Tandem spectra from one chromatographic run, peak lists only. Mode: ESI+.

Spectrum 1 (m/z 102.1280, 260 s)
Product m/z   Rel. Int. [%]
---------------------------
102.1296      100
60.0484       67
60.0846       22
58.0698       11
74.0997       8
72.0837       3
84.0825       2
61.0702       2
57.0741       1

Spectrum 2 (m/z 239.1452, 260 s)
Product m/z   Rel. Int. [%]
---------------------------
239.1425      100
163.0762      53
105.0324      25
221.1297      20
127.0522      15
170.0816      14
155.0430      8
222.1408      8
84.0793       8
169.0955      7
197.0911      7
102.0938      6
203.1449      6
152.0758      5
59.0508       5
59.0582       5
222.1334      5
221.0934      5
197.1042      4
77.0443       4
117.0803      3
221.1784      3

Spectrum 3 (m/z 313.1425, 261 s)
Product m/z   Rel. Int. [%]
---------------------------
149.0234      100
91.0557       78
313.1460      48
205.0861      26
296.2250      9
278.2129      8
59.0647       6
186.1265      5
239.0675      5
253.1528      4
295.1835      4
269.0428      3
110.0592      3
254.1452      2
138.0627      2
88.1104       2
222.1187      2
121.0620      2

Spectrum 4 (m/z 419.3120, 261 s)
Product m/z   Rel. Int. [%]
---------------------------
419.3138      100
149.0237      66
275.1616      16
127.1496      14
71.0874       12
85.1050       11
341.1765      9
57.0771       8
59.0622       7
252.2319      6
402.3006      6
167.0352      4
293.1715      4
384.2665      4
384.2888      4
342.1848      4
341.1882      4
184.0738      4
410.7751      3
401.3104      3
293.1823      2
244.1485      2

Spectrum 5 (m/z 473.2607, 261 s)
Product m/z   Rel. Int. [%]
---------------------------
473.2644      100
413.2681      21
59.0638       12
456.2506      5
353.2407      3
88.1151       3
297.2870      3
413.3421      2
301.1389      2
456.2240      1
355.2383      1
132.1368      1

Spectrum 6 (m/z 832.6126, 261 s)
Product m/z   Rel. Int. [%]
---------------------------
832.6107      100
774.5621      92
756.5502      90
184.0739      12
814.5894      3
773.4890      3

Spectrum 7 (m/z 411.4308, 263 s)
Product m/z   Rel. Int. [%]
---------------------------
411.4280      100
88.1143       75
74.0995       61
324.3202      60
151.0235      28
311.2962      25
394.2857      15
394.3864      15
393.3704      15
109.0999      15
245.2253      15
353.3342      14
132.1396      13
227.2005      11
352.1877      11
155.1089      9
149.0142      9
129.0966      9
59.0619       7
293.2937      6
59.0674       6
85.1054       5

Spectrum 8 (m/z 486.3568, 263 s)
Product m/z   Rel. Int. [%]
---------------------------
486.3606      100
88.1137       32
409.3665      17
469.3835      14
437.3652      13
451.4121      9
468.3019      8
469.4191      8
433.3983      6
391.3463      5
369.3610      4
405.3289      4
382.3151      3
451.4515      3
387.3402      3
384.3239      3
59.0613       3
207.1723      2
110.1047      2
440.3544      2
433.4130      2
405.3772      2

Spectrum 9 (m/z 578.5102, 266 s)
Product m/z   Rel. Int. [%]
---------------------------
561.4856      100
578.5085      58
543.4782      23
525.4706      7
518.3206      4
263.2375      3
449.3713      3
279.2306      3
321.2790      3
463.3670      2

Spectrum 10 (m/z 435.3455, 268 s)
Product m/z   Rel. Int. [%]
---------------------------
418.1613      100
435.3457      100
417.3346      8
309.2079      6
153.0540      5
351.2524      5
365.2655      4
281.1752      4
323.2196      4
337.2393      4
379.2772      4
295.1884      4
362.1081      4
267.1569      3
375.3271      3
333.2407      3
229.0039      3
239.1258      2
319.2262      2
225.1089      2
125.0590      2
336.1789      2

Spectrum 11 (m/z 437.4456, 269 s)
Product m/z   Rel. Int. [%]
---------------------------
100.1133      100
392.2887      96
419.3875      87
88.1143       67
420.3147      42
377.2906      36
149.0233      28
150.0254      18
420.1581      17
350.3347      16
419.3348      16
350.3528      13
256.9564      12
377.3034      11
83.0903       11
402.3387      8
375.3298      7
167.0355      7
420.1907      5
398.2511      5
420.1753      5
377.1984      5

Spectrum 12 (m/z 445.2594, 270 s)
Product m/z   Rel. Int. [%]
---------------------------
427.2511      100
427.3676      27
428.3787      16
164.9877      13
428.3503      13
167.0695      13
445.2600      12
312.2920      10
174.1503      9
427.3492      9
203.1115      8
179.0065      8
178.9972      7
311.3114      6
191.1052      5
268.2766      5
410.3664      5
247.0677      5
247.0570      5
428.3101      5
322.9969      5
175.1532      4

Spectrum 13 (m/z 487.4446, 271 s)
Product m/z   Rel. Int. [%]
---------------------------
487.4492      100
59.0637       47
427.3634      6
427.2578      5
469.3583      4
445.3601      4
88.1138       3
445.3864      2
165.0912      2
469.3376      2
97.0771       2
133.0987      2
349.2455      1
203.1088      1
427.3312      1
171.1113      1

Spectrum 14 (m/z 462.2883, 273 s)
Product m/z   Rel. Int. [%]
---------------------------
427.2486      100
444.3827      61
179.0004      8
445.1138      8
247.0624      6
445.2680      6
138.0908      5
341.0202      4
164.9833      4
429.0928      4
462.2842      3
416.3904      3
399.3586      3
445.3492      3
261.0793      3
427.3421      2

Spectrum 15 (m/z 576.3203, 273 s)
Product m/z   Rel. Int. [%]
---------------------------
559.4683      100
576.3177      53
479.0798      47
520.1001      46
541.4613      40
279.2303      20
523.4308      15
88.1120       13
559.3499      10
503.3005      10
559.3766      8
463.0586      8
463.0329      7
503.2727      6
367.3358      5
523.4525      5
385.3572      5
135.1097      3
123.1144      3
315.0249      3
557.6971      3
495.4468      3

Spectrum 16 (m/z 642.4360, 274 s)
Product m/z   Rel. Int. [%]
---------------------------
625.4066      100
625.3181      84
642.4358      56
119.0855      19
505.3492      19
385.2932      12
569.2600      9
487.3417      7
513.1897      7
512.1863      6
239.2365      5
621.3120      4
568.2455      4
624.3265      4
369.2237      2
491.3279      2

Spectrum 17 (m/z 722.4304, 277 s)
Product m/z   Rel. Int. [%]
---------------------------
621.3085      100
102.1291      18
509.1847      7
565.2477      6

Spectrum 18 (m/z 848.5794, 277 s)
Product m/z   Rel. Int. [%]
---------------------------
830.5666      100
848.5761      98
184.0729      24
621.2964      2

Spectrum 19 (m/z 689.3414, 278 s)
Product m/z   Rel. Int. [%]
---------------------------
689.3441      100
629.3296      27
69.0471       16
629.2991      12
628.3152      11
647.3436      4
621.3218      3
687.1556      3
627.3168      2
591.5102      2
184.0732      2
648.3054      2
628.2905      2
621.3059      2
647.2978      1

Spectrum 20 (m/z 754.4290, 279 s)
Product m/z   Rel. Int. [%]
---------------------------
132.1384      100
133.1412      39
694.3608      12
621.3084      11
134.1432      8
736.4821      5
595.4747      4
650.3240      4
509.1781      3
132.1079      3
133.9793      3
86.0987       2

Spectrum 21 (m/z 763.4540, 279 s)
Product m/z   Rel. Int. [%]
---------------------------
143.1533      100
763.4513      60
703.2986      20
143.1176      12
643.2827      3
142.1342      3
621.3145      3
622.4920      3
721.3068      2

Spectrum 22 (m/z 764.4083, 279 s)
Product m/z   Rel. Int. [%]
---------------------------
621.3088      100
143.1536      26
565.2478      16
663.3237      14
704.3101      11
509.1850      11
746.5074      11
623.5128      7
144.1577      7
144.1376      6
102.0903      4
335.1744      3
143.1177      3
579.5366      3
184.0728      3
144.1030      2

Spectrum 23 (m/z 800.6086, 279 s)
Product m/z   Rel. Int. [%]
---------------------------
782.5645      100
184.0721      21

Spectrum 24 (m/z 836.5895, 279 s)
Product m/z   Rel. Int. [%]
---------------------------
818.5683      100
184.0712      27
621.3149      7
818.6488      3
777.4333      2
337.2657      2
385.2826      2

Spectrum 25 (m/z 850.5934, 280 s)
Product m/z   Rel. Int. [%]
---------------------------
850.5905      100
832.5816      89
184.0723      19
621.3007      3

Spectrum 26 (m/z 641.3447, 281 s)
Product m/z   Rel. Int. [%]
---------------------------
624.3187      100
641.3461      20
568.2568      15
512.1942      15
511.1916      10
567.2527      6
623.3167      4
455.1286      3
456.1303      3
510.1892      2

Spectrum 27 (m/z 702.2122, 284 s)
Product m/z   Rel. Int. [%]
---------------------------
702.2110      100
371.1006      51
355.0688      48
445.1190      38
429.0883      35
341.0171      20
281.0500      13
667.1752      12
184.0722      12
223.0628      11
297.0812      9
266.9982      7
644.2929      5
519.1389      3
643.2924      3
315.0921      3
685.1816      2
207.0315      2
651.1436      2
463.1296      2
503.1061      2
147.0647      1

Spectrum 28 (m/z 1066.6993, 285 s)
Product m/z   Rel. Int. [%]
---------------------------
1066.6995     100
429.3719      25
1049.6696     25
165.0905      14
446.3975      4
445.3932      2
428.3637      1
621.3111      1

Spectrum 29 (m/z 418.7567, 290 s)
Product m/z   Rel. Int. [%]
---------------------------
418.7578      100
341.1781      92
359.1856      25
409.7485      18
295.1917      12
149.0198      5
383.2753      5
345.2993      4
283.2524      4
293.1724      3
275.1710      3
86.1004       3
166.0586      2
162.9495      2
339.1539      2

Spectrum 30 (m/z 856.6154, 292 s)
Product m/z   Rel. Int. [%]
---------------------------
798.5627      100
780.5524      86
797.5126      21
184.0742      21
824.5781      9
838.5453      9
782.5586      5
838.6316      5
59.0645       4
673.5282      3
796.4874      3
420.3053      3

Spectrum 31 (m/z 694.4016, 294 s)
Product m/z   Rel. Int. [%]
---------------------------
694.3960      100
579.5319      68
74.0981       8
677.3795      5
692.2146      2
253.2511      2
407.2637      2
327.2906      1

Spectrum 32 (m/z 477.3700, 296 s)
Product m/z   Rel. Int. [%]
---------------------------
59.0634       100
445.3695      52
417.3728      20
460.2857      17
427.3558      14
403.3554      13
459.3830      12
417.1460      11
399.3648      9
403.3685      7
193.0843      7
250.1740      7
385.3550      6
445.3353      5
181.0850      5
427.3378      4
427.3700      4
263.2021      4
221.1537      3
459.3649      3
441.3734      3
175.1135      3

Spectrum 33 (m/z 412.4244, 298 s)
Product m/z   Rel. Int. [%]
---------------------------
412.4208      100
395.3882      99
59.0627       54
88.1131       24
377.3746      16
395.3581      15
102.1293      12
297.2821      8
394.3888      7
363.3393      7
83.0934       6
395.2744      5
395.3335      5
219.2093      5
313.1928      5
163.1416      4
111.1174      4
325.2828      3
135.1158      3
74.0949       3
95.0884       3

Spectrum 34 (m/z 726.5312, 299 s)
Product m/z   Rel. Int. [%]
---------------------------
184.0725      100
697.5243      72
185.0745      14
638.4446      13
74.0972       6
695.0166      6
708.5408      5
514.4534      5
585.5166      5
709.5217      5
667.4493      4
335.2591      3
124.9951      3

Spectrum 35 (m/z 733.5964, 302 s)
Product m/z   Rel. Int. [%]
---------------------------
675.5414      100
184.0725      26
733.5952      18

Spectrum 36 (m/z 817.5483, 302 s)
Product m/z   Rel. Int. [%]
---------------------------
817.5459      100
688.3906      65
632.3293      26
757.5449      15
576.2668      15
744.4579      14
219.1754      8
800.5135      6
713.4937      5
163.1114      5
697.5228      4
470.2247      3
503.2860      2
675.5415      2
184.0740      2
759.5691      2
475.2519      1
614.3173      1

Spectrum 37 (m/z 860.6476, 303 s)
Product m/z   Rel. Int. [%]
---------------------------
784.5834      100
802.5944      63
860.6428      35
184.0722      10

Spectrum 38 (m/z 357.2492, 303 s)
Product m/z   Rel. Int. [%]
---------------------------
357.2491      100
348.2444      38
162.9465      22
340.3308      9
236.2382      7
340.3591      7
239.1450      6
118.9207      5
270.1425      5
222.0181      5
264.2666      5
340.1834      4
88.1133       4
59.0625       3
86.0998       3
136.9387      3
133.0637      3
340.3442      2
304.1967      2
237.0410      2
236.2529      2
104.1093      2

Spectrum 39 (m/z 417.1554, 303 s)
Product m/z   Rel. Int. [%]
---------------------------
417.1601      100
357.2495      53
348.2445      14
162.9451      7
229.0008      7
335.1758      6
279.1114      5
305.0408      5
147.1158      4
223.0510      4
387.2554      3
386.7666      3
387.2762      3
361.0977      3
147.0218      2
215.1412      2
222.0196      2
239.1413      2
236.2411      2
361.0781      2
357.7453      2
339.2326      2

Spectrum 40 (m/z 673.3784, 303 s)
Product m/z   Rel. Int. [%]
---------------------------
184.0762      100
638.4849      96
656.4349      78
656.4576      78
673.3796      65
522.3768      58
336.2548      28
497.2982      23
119.0879      22
59.0623       16
620.4807      13
81.0708       9

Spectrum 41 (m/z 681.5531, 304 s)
Product m/z   Rel. Int. [%]
---------------------------
681.5515      100
622.4775      29
498.4895      11
468.4706      2
492.4814      2
474.4657      2
664.4504      1
621.3110      1
509.1877      1
565.2444      1

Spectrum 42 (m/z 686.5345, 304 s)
Product m/z   Rel. Int. [%]
---------------------------
675.5444      100
686.5267      32
638.4530      32
184.0727      27
514.4590      18
676.5381      2
474.4611      2
492.4832      2

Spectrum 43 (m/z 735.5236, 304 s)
Product m/z   Rel. Int. [%]
---------------------------
677.5497      100
735.5319      51
184.0729      17
676.5474      13
697.5202      7
705.5125      6
675.2344      4
638.4487      4
186.0777      3
185.0765      3
552.4791      3
676.4692      3
617.1891      2
659.5111      2

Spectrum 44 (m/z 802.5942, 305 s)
Product m/z   Rel. Int. [%]
---------------------------
784.5840      100
802.5923      59
184.0733      18

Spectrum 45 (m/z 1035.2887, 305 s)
Product m/z   Rel. Int. [%]
---------------------------
1035.2932     100
697.5252      89
698.5266      53
638.4485      8
638.4706      7
833.5958      5
639.4509      4

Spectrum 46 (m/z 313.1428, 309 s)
Product m/z   Rel. Int. [%]
---------------------------
149.0234      100
91.0553       79
313.1425      71
205.0863      29
296.2284      20
239.0820      9
59.0612       7
278.2190      7
253.1277      5
296.1555      4
296.1841      4
296.2481      4
271.1711      4
187.0285      4
278.1825      3
125.0621      3
180.1060      3
170.1219      3
296.2072      2
123.0852      2

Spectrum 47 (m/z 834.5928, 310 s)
Product m/z   Rel. Int. [%]
---------------------------
834.5872      100
816.5818      40
492.4774      17
184.0724      6
775.4957      4
510.4886      4
236.2367      3
474.4688      3
723.5422      2
651.5192      2
776.5245      2
264.2674      1
775.5303      1
808.6057      1
651.4840      1
672.5512      1
654.5385      1
776.5845      1

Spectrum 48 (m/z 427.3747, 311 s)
Product m/z   Rel. Int. [%]
---------------------------
427.3721      100
185.1168      66
392.3598      22
410.4239      18
165.0918      13
203.1248      13
323.0273      12
191.1099      9
410.3733      9
409.3475      9
367.1666      9
297.2466      8
191.1865      3

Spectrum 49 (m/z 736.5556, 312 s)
Product m/z   Rel. Int. [%]
---------------------------
678.5040      100
736.5488      59
184.0732      20
540.4770      5
595.4627      3
719.5124      2

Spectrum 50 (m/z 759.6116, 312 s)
Product m/z   Rel. Int. [%]
---------------------------
701.5563      100
184.0730      25
759.6089      19

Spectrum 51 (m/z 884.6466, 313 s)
Product m/z   Rel. Int. [%]
---------------------------
808.5820      100
826.5899      65
884.6364      51
184.0720      9
724.5416      4
723.5362      2

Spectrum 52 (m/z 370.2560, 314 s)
Product m/z   Rel. Int. [%]
---------------------------
370.2570      100
361.2506      23
162.9468      15
262.2526      11
353.3413      10
222.0213      5
136.9348      4
121.1071      3
325.2790      3
104.1058      3
355.2441      3
118.9208      2
184.0729      2
88.1193       2
240.0350      2
86.0945       1
310.1691      1
269.0671      1
198.1209      1
328.0800      1
59.0638       1
311.2053      1

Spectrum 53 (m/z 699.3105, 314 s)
Product m/z   Rel. Int. [%]
---------------------------
682.3959      100
516.4766      92
639.1722      65
184.0741      64
640.4648      27
640.4250      22
697.2870      17
682.4276      11
664.4991      11
664.5173      8
419.2371      4

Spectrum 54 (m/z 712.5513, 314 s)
Product m/z   Rel. Int. [%]
---------------------------
701.5599      100
664.4670      26
184.0732      24
540.4741      14
653.4689      3
677.4996      3
695.5109      3
529.4744      2
500.4862      2
695.4882      2
702.5529      2

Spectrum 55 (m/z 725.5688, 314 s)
Product m/z   Rel. Int. [%]
---------------------------
666.4727      100
542.4824      51
665.4709      16
541.4781      15
540.4749      7
184.0732      3

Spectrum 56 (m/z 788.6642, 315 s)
Product m/z   Rel. Int. [%]
---------------------------
701.5559      100
184.0731      21
770.5964      8
770.5129      5
756.5568      4
771.5350      3
727.4750      3
643.3434      2
599.4957      2

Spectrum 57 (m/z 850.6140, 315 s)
Product m/z   Rel. Int. [%]
---------------------------
832.5834      100
791.5154      21
184.0733      19
667.5244      13

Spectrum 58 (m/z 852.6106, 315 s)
Product m/z   Rel. Int. [%]
---------------------------
852.6042      100
834.5966      88
575.5013      38
184.0731      15
835.5361      7
793.5226      2

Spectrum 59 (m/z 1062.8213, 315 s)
Product m/z   Rel. Int. [%]
---------------------------
701.5556      100
723.5372      70
724.5379      24
664.4433      10
184.0779      9
848.5580      8
710.4430      5
699.5417      5
664.5027      5
184.0667      4
671.4974      2

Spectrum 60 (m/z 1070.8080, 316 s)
Product m/z   Rel. Int. [%]
---------------------------
1070.8044     100
800.4798      7
723.5466      6
724.5525      5
621.3450      3
725.5704      3
720.5391      3
680.4060      3
812.0677      2
449.3528      2
723.5056      2
739.4901      2
680.3755      1
644.3241      1
621.3180      1
777.5321      1

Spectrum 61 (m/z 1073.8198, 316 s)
Product m/z   Rel. Int. [%]
---------------------------
1073.8047     100
723.5349      91
664.4637      15
724.5233      6
724.5480      4
664.4166      4
643.3314      3
540.4783      3
679.3864      2
453.3362      2

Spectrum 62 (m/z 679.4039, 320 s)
Product m/z   Rel. Int. [%]
---------------------------
184.0737      100
59.0645       51
185.0765      30
621.3517      21
186.0791      8

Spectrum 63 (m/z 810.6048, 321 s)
Product m/z   Rel. Int. [%]
---------------------------
810.5988      100
792.5877      72
184.0730      19
651.5311      2

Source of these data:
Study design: Glioblastoma stem-like cells (GSC 8-11) were transduced with lentiviral shRNA against ACADM (two hairpins) or a scrambled control to see how lipid levels change when ACADM is knocked down. Each sample was split into four replicates for lipidomics.
Sample: run type: pooled QC
Title: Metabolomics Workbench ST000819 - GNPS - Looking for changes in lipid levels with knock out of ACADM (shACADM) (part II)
